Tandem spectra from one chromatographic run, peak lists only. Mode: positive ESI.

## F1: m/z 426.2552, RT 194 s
**very strong [>50%]** 89.059	133.085
**strong [20-50%]** 177.112	417.244	188.102	166.090	210.118	232.130	144.076	417.739	406.752
**medium [5-20%]** 254.146	221.140	243.153	178.113	265.164	276.158	283.177	403.206	277.094	406.248	207.053

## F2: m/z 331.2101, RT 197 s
**very strong [>50%]** 331.208
**medium [5-20%]** 329.196
**weak [<5%]** 296.976	255.108	260.941	317.115	301.123	273.121	182.089	220.094	279.031	166.089	240.081	266.118	227.096	84.088	211.131	233.145	261.112	81.069	329.150	271.072

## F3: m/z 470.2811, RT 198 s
**very strong [>50%]** 133.085	89.060
**strong [20-50%]** 177.111	221.138	461.266	450.775	166.090	450.279	459.293
**medium [5-20%]** 458.788	188.102	210.117	102.067	462.269	243.153	175.095	144.078	199.128	90.064	461.763	276.156	254.138

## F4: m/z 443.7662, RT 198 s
**very strong [>50%]** 133.085	89.059
**strong [20-50%]** 221.136	177.111	428.258	436.772	428.767	103.038
**medium [5-20%]** 199.129	243.152	107.068	131.072	426.292	102.068	317.152	235.118	87.046	80.056	397.233	103.078	260.097	214.139

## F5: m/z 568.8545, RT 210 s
**very strong [>50%]** 89.060	133.086
**strong [20-50%]** 177.111	221.139	87.045
**medium [5-20%]** 124.081	560.337	199.125	567.298	131.069	568.854	243.148	210.116	560.843	397.243	117.091	178.117	265.166	296.196	232.123	309.197	134.088

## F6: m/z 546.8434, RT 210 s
**very strong [>50%]** 133.085	89.060
**strong [20-50%]** 177.110	221.138	199.124	239.150
**medium [5-20%]** 87.045	243.153	90.064	232.133	155.097	188.106	516.313	296.199	186.119	254.141	538.833	545.293	185.133	353.198	463.790	124.078

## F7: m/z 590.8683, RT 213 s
**very strong [>50%]** 133.085	89.059	177.112
**strong [20-50%]** 590.869	199.126	221.138
**medium [5-20%]** 243.152	254.140	166.090	589.324	102.068	124.080	210.115	298.171	583.362	230.153	309.191	276.155	587.842	87.045	222.147	103.040

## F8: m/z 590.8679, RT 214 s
**very strong [>50%]** 133.085	89.061	177.112
**medium [5-20%]** 221.138	589.312	243.148	131.070	274.176	590.866	124.082	232.126	582.870	188.102	102.068	199.124	237.139	317.711	155.102	287.687	353.212	564.356	81.034

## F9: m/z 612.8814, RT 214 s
**very strong [>50%]** 133.086	89.059
**strong [20-50%]** 177.111	221.140	468.252	611.339	593.341	87.046
**medium [5-20%]** 612.877	344.173	604.368	175.098	243.152	469.261	604.868	265.162	276.158	90.062	200.129	301.154	131.070	188.105

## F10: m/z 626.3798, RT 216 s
**very strong [>50%]** 323.161
**strong [20-50%]** 623.031	341.173	324.166	133.086
**medium [5-20%]** 177.110	89.059	624.037	623.335	342.176	221.138	325.168	199.124	623.879	624.339	245.936
**weak [<5%]** 155.097	283.176	117.091	243.151	265.166	541.012

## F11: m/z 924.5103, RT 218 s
**very strong [>50%]** 323.162	623.335
**strong [20-50%]** 341.172	624.337	324.165
**medium [5-20%]** 342.176
**weak [<5%]** 625.344	325.172	922.008

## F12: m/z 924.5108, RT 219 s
**very strong [>50%]** 323.162	623.336
**strong [20-50%]** 341.172	324.165
**medium [5-20%]** 624.338	342.176
**weak [<5%]** 625.341	325.169

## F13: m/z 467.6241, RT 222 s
**very strong [>50%]** 89.061	133.085
**strong [20-50%]** 177.108	221.138	155.098
**medium [5-20%]** 215.131	188.096	164.106	199.127	124.079	156.078	146.092	169.094	131.066	408.100	279.846	168.111	293.180	321.126	303.174	435.247	134.095

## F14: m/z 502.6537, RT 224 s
**very strong [>50%]** 133.084	177.111	89.057
**strong [20-50%]** 199.129	144.074
**medium [5-20%]** 232.125	221.135	146.090	188.105	166.093	155.099	161.118	314.181	87.047	292.148	219.117	179.150	216.093	178.121	265.167	320.210	235.124

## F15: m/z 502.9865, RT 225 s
**very strong [>50%]** 133.085	89.060	177.112
**strong [20-50%]** 134.088	166.088	221.138	199.125	155.097	188.103
**medium [5-20%]** 243.156	232.132	103.041	146.095	80.053	265.152	175.097	296.204	87.042	288.194	124.080	340.231	353.215

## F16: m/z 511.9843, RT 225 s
**very strong [>50%]** 89.060	133.085
**strong [20-50%]** 177.112	221.136	146.093	188.102
**medium [5-20%]** 102.067	215.128	254.142	210.117	199.123	124.083	144.075	87.041	243.150	117.089	222.144	232.131	178.114	276.157	349.170	80.054

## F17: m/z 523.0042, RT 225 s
**very strong [>50%]** 89.059	133.087
**strong [20-50%]** 177.113	221.137	146.094	166.091	188.104	520.278
**medium [5-20%]** 155.097	276.159	243.152	199.130	251.088	518.975	230.150	210.118	102.067	80.056	254.141	521.316	283.172	497.544

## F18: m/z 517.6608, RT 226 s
**very strong [>50%]** 133.085	177.113
**strong [20-50%]** 89.061	215.126	188.105	221.140
**medium [5-20%]** 254.141	144.074	131.072	124.083	210.123	338.719	87.045	135.078	243.152	303.173	340.242	154.026	232.122	283.170	353.222	115.072

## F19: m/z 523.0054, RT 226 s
**very strong [>50%]** 89.060	133.085	177.112
**strong [20-50%]** 243.152	124.082	199.126	155.101	146.093	144.078	265.165
**medium [5-20%]** 102.066	188.101	221.140	131.070	166.091	168.108	520.292	232.122	276.153	254.143	511.659	295.678

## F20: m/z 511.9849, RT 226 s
**very strong [>50%]** 89.060	133.086
**strong [20-50%]** 177.113	102.067	124.079	215.126	504.313
**medium [5-20%]** 221.134	257.814	254.147	497.293	199.126	142.090	164.106	252.166	155.098	166.091	289.082	349.180	195.096	188.104	189.110

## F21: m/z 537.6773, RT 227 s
**very strong [>50%]** 89.059	177.115	133.085	155.100
**strong [20-50%]** 146.093	221.139	166.089
**medium [5-20%]** 265.165	87.043	233.115	263.148	525.304	534.325	124.078	188.103	199.129	134.089	80.054	526.674	111.083	131.067	215.134

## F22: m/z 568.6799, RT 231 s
**very strong [>50%]** 133.085
**strong [20-50%]** 89.058	177.110	134.088	155.100	254.145	188.102	565.364	241.821	276.155
**medium [5-20%]** 199.123	283.179	124.078	243.152	166.087	221.140	271.173	102.066	90.062	436.127	252.167	318.707

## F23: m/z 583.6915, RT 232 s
**very strong [>50%]** 133.087	89.060
**strong [20-50%]** 177.112	265.161	232.131	102.068	243.151	215.126
**medium [5-20%]** 166.089	188.100	577.336	171.103	498.941	583.686	190.120	200.133	237.134	170.125	226.806	144.079	149.082	307.125

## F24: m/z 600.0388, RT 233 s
**very strong [>50%]** 133.085	221.138	89.058
**strong [20-50%]** 177.111	215.126	190.121	155.100	254.140
**medium [5-20%]** 303.185	166.086	598.368	124.079	591.319	120.053	259.155	585.333	144.074	85.061	243.153	598.144	103.078	309.186

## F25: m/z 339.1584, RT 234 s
**very strong [>50%]** 339.157
**medium [5-20%]** 246.157	295.120	337.103	212.952	143.090	301.178	195.033	277.052	327.188	327.151	121.067	281.137	200.102	246.924	111.026	117.067	213.019	262.891	299.185	285.748	223.112

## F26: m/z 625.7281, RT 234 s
**very strong [>50%]** 622.029
**strong [20-50%]** 623.032
**medium [5-20%]** 245.938	540.004	624.037	289.938
**weak [<5%]** 477.991	393.969	309.952	89.061	351.958	331.953	247.931	475.994	413.977	558.012	212.914	285.951	243.939	333.947	269.937	287.948

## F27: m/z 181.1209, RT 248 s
**very strong [>50%]** 181.120
**medium [5-20%]** 119.081	163.111	139.970	157.020	138.060	79.056	109.100	135.108	162.978	119.053	139.070	135.122	126.971	170.953	135.087

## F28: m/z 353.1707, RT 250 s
**very strong [>50%]** 353.169
**medium [5-20%]** 133.064	249.150	351.155	151.907	95.049	269.087	317.147	153.049	179.129	116.965	321.126	126.088	305.050	335.101	152.998	298.191	278.161	193.124	333.192	196.061	210.925

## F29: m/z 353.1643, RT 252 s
**very strong [>50%]** 151.112	235.146	351.264
**strong [20-50%]** 235.113	206.962	333.130	172.954	236.145	305.191	314.198	332.163	220.176	351.139	162.975	285.945	346.854	239.031	233.110	253.034	335.204	351.216	137.040

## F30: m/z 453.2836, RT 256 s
**very strong [>50%]** 453.283
**medium [5-20%]** 442.798	183.141	150.852	242.161	450.715	450.274	337.216	134.096	177.123	331.224	133.079	312.662	144.081	349.110	373.129	90.976	375.145	305.227	432.126	83.085	173.134

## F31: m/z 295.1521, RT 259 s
**very strong [>50%]** 295.151
**strong [20-50%]** 235.129
**medium [5-20%]** 135.114	280.940	180.154	214.151	293.137	236.134	201.131	243.111	84.082	175.102	280.131	95.090
**weak [<5%]** 185.032	85.064	169.992	93.068	206.883	237.141	87.042

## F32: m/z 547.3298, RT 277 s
**very strong [>50%]** 422.242	547.338
**strong [20-50%]** 423.244	255.146
**medium [5-20%]** 362.227	511.759	545.274	437.767	125.027	301.900	367.043	545.346	181.102	286.071	315.907	333.800	383.144	136.098	349.162	433.039	420.049	538.630

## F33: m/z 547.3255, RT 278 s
**very strong [>50%]** 422.241	255.148
**strong [20-50%]** 362.225	319.171	256.154	352.239
**medium [5-20%]** 423.266	277.957	362.288	469.306	420.280	245.137	473.093	251.133	281.107	344.145	483.310	180.097	291.196	509.374	358.238	87.042

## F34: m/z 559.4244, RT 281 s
**very strong [>50%]** 117.090	541.395	175.136	291.217
**strong [20-50%]** 233.171	542.393	559.433	176.135
**medium [5-20%]** 537.109	309.223	183.120	541.342	520.280	291.065	334.985	455.067	95.086	212.124	165.070	275.989	411.259	522.276

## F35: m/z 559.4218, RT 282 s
**very strong [>50%]** 117.088	541.390	233.173
**strong [20-50%]** 172.186	175.133	542.396	479.229	261.102	443.203	519.210	557.246	93.068	231.122	330.900
**medium [5-20%]** 175.108	192.107	167.106	465.232	502.101	383.197	115.074	418.055

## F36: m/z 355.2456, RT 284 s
**very strong [>50%]** 355.245
**medium [5-20%]** 246.985	130.084	269.232	320.845
**weak [<5%]** 145.099	159.123	87.042	167.085	125.006	305.032	236.964	86.095	247.061	95.085	139.110	185.125	237.147	341.255	171.116	210.999	219.135

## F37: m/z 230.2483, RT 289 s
**very strong [>50%]** 108.042	212.242	215.116	211.954	204.885	149.055	214.015	228.124	183.102	108.961
**strong [20-50%]** 111.112

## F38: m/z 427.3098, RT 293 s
**very strong [>50%]** 171.137
**medium [5-20%]** 409.284	172.139	89.060
**weak [<5%]** 171.096	410.289	427.304	133.085	221.140	383.136

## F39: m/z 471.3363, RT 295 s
**very strong [>50%]** 171.137
**strong [20-50%]** 453.306
**medium [5-20%]** 172.140	454.312	471.334
**weak [<5%]** 469.202	133.082	177.109	89.059

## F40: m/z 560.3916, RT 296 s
**very strong [>50%]** 171.137
**strong [20-50%]** 558.384	541.360
**medium [5-20%]** 172.141	133.085
**weak [<5%]** 89.060	542.364	560.393	303.220

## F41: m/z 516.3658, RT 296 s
**very strong [>50%]** 171.137
**medium [5-20%]** 514.358	497.329	172.143	498.337
**weak [<5%]** 133.084	89.059

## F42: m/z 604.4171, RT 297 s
**very strong [>50%]** 171.137
**strong [20-50%]** 602.412
**medium [5-20%]** 585.385	172.142	89.060
**weak [<5%]** 586.385	177.109	604.415	133.085	303.215

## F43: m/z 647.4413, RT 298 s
**very strong [>50%]** 171.137
**medium [5-20%]** 647.443	629.417	172.141	133.086
**weak [<5%]** 89.059	630.409	177.111	631.423

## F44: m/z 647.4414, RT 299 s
**very strong [>50%]** 171.138
**medium [5-20%]** 647.443	172.142	629.408	133.087	630.420
**weak [<5%]** 89.060	645.420	177.109	507.277

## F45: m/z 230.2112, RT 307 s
**very strong [>50%]** 230.214
**strong [20-50%]** 202.212	212.199
**medium [5-20%]** 109.098	203.230	171.057	175.044	85.098	96.085	172.087	211.131	207.961	184.202

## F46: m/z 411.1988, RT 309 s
**very strong [>50%]** 411.202	409.219	119.084
**strong [20-50%]** 351.179
**medium [5-20%]** 149.125	349.201	121.101	343.132	324.220	351.266	349.236	193.166	187.116	121.018	352.179	350.216	145.043	151.112	351.146	290.179	147.071	185.094

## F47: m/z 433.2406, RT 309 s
**very strong [>50%]** 119.086
**strong [20-50%]** 135.079	415.213
**medium [5-20%]** 281.136	416.214	405.163	120.087	147.066	107.089	133.064	369.135	136.083
**weak [<5%]** 423.176	391.147	81.031	91.054	417.213	295.123	409.154	428.183	406.178	105.070

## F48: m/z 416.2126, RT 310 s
**very strong [>50%]** 119.086
**medium [5-20%]** 135.078	120.088
**weak [<5%]** 147.064	129.055	391.153	416.211	281.142	221.147	295.123	414.165	409.151

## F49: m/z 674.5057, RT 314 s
**very strong [>50%]** 674.510
**strong [20-50%]** 657.484	357.139
**medium [5-20%]** 233.176	343.133	337.246	101.096	359.141	209.099	657.422	330.209	118.090	141.093	173.119	672.334	165.090	564.188	654.143	131.056	337.182	658.740	263.994

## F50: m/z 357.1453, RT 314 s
**very strong [>50%]** 357.149
**medium [5-20%]** 332.199	135.054	185.034	197.133	320.241	160.055	121.101	171.010	291.974	147.115	205.100	218.195	161.137	173.126	180.098	239.178	338.180
**weak [<5%]** 95.085	175.146	314.184	122.104

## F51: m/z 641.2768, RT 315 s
**very strong [>50%]** 641.280
**strong [20-50%]** 639.299	313.274	579.272
**medium [5-20%]** 519.254	145.101	133.102	639.183	581.266	199.143	81.067	582.249	143.084	638.307	639.400	83.048	161.025	207.133	170.102	399.235	521.225	479.080

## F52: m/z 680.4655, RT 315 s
**very strong [>50%]** 680.467
**strong [20-50%]** 335.161
**medium [5-20%]** 405.160	349.180	651.906	331.208	648.419	336.166	305.179	101.096	360.831	213.164	409.161	237.113	387.158	406.179	85.062	146.049	287.135	339.295	350.176	353.198

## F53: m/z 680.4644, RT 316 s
**very strong [>50%]** 680.463
**medium [5-20%]** 335.165	357.150
**weak [<5%]** 677.518	261.130	387.154	490.709	339.289	617.387	623.023	674.674	171.015	275.197	133.080	263.246	357.115	139.072	141.130	151.027	188.106	287.028	121.064

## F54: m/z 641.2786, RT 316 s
**very strong [>50%]** 641.276	639.293
**strong [20-50%]** 581.251	129.067	519.246	579.274	313.273
**medium [5-20%]** 259.165	314.287	133.081	199.148	449.223	562.292	204.142	327.197	83.869	226.245	139.112	159.108	257.187	447.274	521.225

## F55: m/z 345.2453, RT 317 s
**very strong [>50%]** 109.063
**strong [20-50%]** 97.065	343.727	253.191	81.072	177.133	265.208	327.222	184.004	111.082	254.199	289.082	203.109	219.179	224.969	229.102	109.100	123.083	281.221	309.190	163.111	268.162

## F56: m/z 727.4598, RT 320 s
**very strong [>50%]** 415.283
**medium [5-20%]** 433.291	416.283	358.281	357.273
**weak [<5%]** 417.285	724.322	721.305	434.300	376.284	411.323	413.272	703.276	285.176	295.223	81.037	375.285	416.232	149.133	224.172	359.291	725.457

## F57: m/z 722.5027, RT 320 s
**very strong [>50%]** 357.278
**strong [20-50%]** 415.281	410.331
**medium [5-20%]** 358.275	375.290	411.320	415.245	157.104	339.257	376.295	247.166	171.111	405.168	525.282
**weak [<5%]** 281.192	189.160	243.205	359.282	363.195	717.351	215.181	601.383

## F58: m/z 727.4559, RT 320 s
**very strong [>50%]** 415.282
**strong [20-50%]** 416.284	433.291
**medium [5-20%]** 357.274	413.268	434.292	358.281	725.346	410.333	359.283
**weak [<5%]** 389.176	721.320	323.267	281.177	385.238	435.312	417.283	358.248	724.324	394.218	487.314	416.233

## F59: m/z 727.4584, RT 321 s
**very strong [>50%]** 415.281
**strong [20-50%]** 416.285
**medium [5-20%]** 433.290	413.262	358.288	414.279
**weak [<5%]** 664.319	725.351	411.337	337.103	339.248	619.074	410.343	434.302	589.115	415.206	613.323	145.061	357.268	359.281	401.218	724.347

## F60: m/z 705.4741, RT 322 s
**very strong [>50%]** 357.279
**strong [20-50%]** 358.284
**medium [5-20%]** 373.272	339.269	355.264	375.290	135.115
**weak [<5%]** 356.262	215.179	147.116	301.210	161.133	337.257	119.087	177.164	121.103	261.187	321.258	405.161	165.091	681.337	393.313

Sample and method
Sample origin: Homo sapiens
MS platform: maXis
Study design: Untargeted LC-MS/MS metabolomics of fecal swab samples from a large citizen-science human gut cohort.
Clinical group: healthy
Extract: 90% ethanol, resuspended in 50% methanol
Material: feces
Project: AmericanGut3K dataset
